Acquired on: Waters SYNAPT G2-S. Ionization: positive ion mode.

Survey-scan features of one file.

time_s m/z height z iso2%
692 766.753 3.2e2 - -
696 271.152 1.3e3 - -
696 150.103 8.1e2 - -
696 151.123 5.0e2 - -
696 733.536 4.3e2 - -
696 818.772 4.0e2 - -
696 292.072 3.8e2 - -
696 150.092 3.2e2 - -
696 308.209 3.0e2 - -
696 661.458 2.7e2 - -
696 279.193 2.0e2 - -
700 640.944 8.1e2 - -
700 637.964 7.4e2 - -
700 478.836 5.2e2 - -
700 163.123 4.1e2 - -
700 396.872 3.3e2 - -
700 557.092 3.1e2 - -
704 329.191 3.3e2 - -
704 200.237 2.7e2 - -
709 389.094 1.1e3 - -
709 761.568 9.2e2 1 -
709 485.301 9.1e2 - -
709 377.120 8.6e2 - -
709 125.071 7.6e2 - -
709 175.133 7.4e2 - -
709 493.121 6.1e2 - -
709 360.362 5.5e2 - -
709 745.594 4.9e2 1 -
709 445.168 3.9e2 - -
709 221.076 3.8e2 - -
709 134.072 3.6e2 - -
709 214.114 3.4e2 - -
709 803.642 3.2e2 - -
709 284.331 3.0e2 - -
709 156.081 2.8e2 - -
709 191.118 2.8e2 - -
709 677.498 2.6e2 - -
709 698.768 2.3e2 - -
709 331.226 2.2e2 - -
712 639.213 1.2e3 - -
